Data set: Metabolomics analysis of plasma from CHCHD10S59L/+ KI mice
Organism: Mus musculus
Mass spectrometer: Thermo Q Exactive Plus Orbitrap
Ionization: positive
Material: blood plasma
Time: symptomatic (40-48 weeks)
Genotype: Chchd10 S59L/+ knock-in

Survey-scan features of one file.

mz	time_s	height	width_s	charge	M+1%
246.098	144	6.0e5	8	-	-
235.072	144	5.1e5	6	-	-
162.055	144	4.6e5	5	-	-
232.119	144	4.1e5	6	-	-
217.061	144	6.5e5	5	-	-
229.119	145	4.8e5	5	-	-
291.244	146	5.1e5	5	-	-
176.056	147	4.0e5	4	-	-
139.051	148	8.8e5	1	-	-
97.029	149	1.6e6	11	-	-
163.060	149	1.3e6	11	-	-
431.238	150	1.3e6	12	-	-
69.034	150	4.9e5	17	-	-
127.039	150	1.2e6	10	1	9
181.090	150	4.8e5	16	-	-
109.029	151	5.4e5	11	-	-
405.222	151	4.3e5	12	-	-
241.175	151	8.0e5	13	-	-
294.004	151	6.6e5	12	-	-
168.033	151	1.0e6	6	-	-
271.166	151	1.0e6	7	1	16
223.145	151	7.7e5	13	-	-
420.235	151	4.4e5	9	-	-
258.182	152	2.4e6	12	-	-
126.022	152	1.7e6	5	-	-
427.118	153	2.6e6	7	1	23
383.146	153	4.0e5	8	-	-
271.093	154	1.1e6	5	-	-
284.332	154	8.0e5	6	1	20
414.338	155	8.8e5	7	-	-
130.050	155	6.2e5	8	-	-
200.056	155	5.4e5	6	-	-
217.083	155	1.6e6	7	1	9
335.197	155	7.8e5	5	-	-
181.053	156	1.1e6	6	-	-
103.051	156	2.2e6	5	-	-
390.338	156	1.6e6	6	1	26
230.151	156	1.4e6	7	-	-
224.078	156	6.7e5	6	-	-
429.222	156	6.7e5	8	-	-
134.045	156	6.0e5	5	-	-
212.067	156	6.0e5	5	-	-
279.084	156	5.4e5	7	-	-
213.124	156	5.3e5	8	-	-
119.086	156	4.3e5	10	-	-
239.140	156	4.0e5	6	-	-
75.056	156	3.9e5	5	-	-
187.145	156	8.4e5	8	1	13
212.140	156	6.5e5	8	-	-
199.181	156	4.6e5	12	-	-
163.043	157	4.0e5	6	-	-
186.149	157	1.2e6	8	1	14
139.043	157	6.1e5	5	-	-
300.145	157	2.1e6	6	-	-
130.160	157	1.8e6	19	1	12
370.369	157	1.5e6	5	1	24
395.255	157	1.4e6	10	1	22
186.222	157	1.1e6	7	1	14
235.093	157	8.4e5	7	-	-
220.082	157	7.1e5	10	-	-
137.096	157	6.0e5	9	-	-
144.983	157	4.4e5	10	-	-
228.124	158	2.0e6	7	1	13
277.090	158	1.3e6	4	1	10
447.233	158	1.1e6	13	1	27
273.049	158	1.0e6	5	-	-
528.345	158	1.0e6	5	1	41
228.135	158	1.0e6	6	1	13
288.291	158	6.5e5	7	1	19
428.219	158	4.4e5	7	-	-
182.118	158	4.3e5	7	-	-
312.131	158	6.3e5	7	-	-
317.115	158	5.2e5	6	-	-
325.249	159	2.1e6	1	1	21
339.229	159	7.7e5	21	-	-
341.245	159	5.2e5	5	-	-
225.160	159	5.0e5	29	-	-
124.113	159	4.9e5	11	-	-
443.235	159	4.6e5	2	-	-
311.234	159	4.6e5	1	-	-
139.123	159	4.6e5	30	-	-
377.218	159	3.9e5	5	-	-
216.124	159	1.8e6	8	-	-
368.354	159	8.4e5	6	-	-
255.098	159	6.0e5	10	-	-
208.072	159	6.6e5	7	-	-
185.093	159	6.0e5	7	-	-
402.359	159	4.1e5	6	-	-
256.092	160	1.3e6	10	1	16
327.202	160	1.0e6	8	-	-
278.107	160	4.8e5	8	-	-
244.080	161	1.1e6	7	-	-
126.055	161	6.3e5	13	-	-
227.086	161	6.1e5	7	-	-
168.066	161	4.2e5	11	-	-
204.087	161	2.8e6	8	1	9
344.229	161	2.3e6	8	-	-
364.123	161	2.1e6	5	1	13
138.055	161	1.6e6	7	1	9
186.077	161	1.2e6	12	-	-
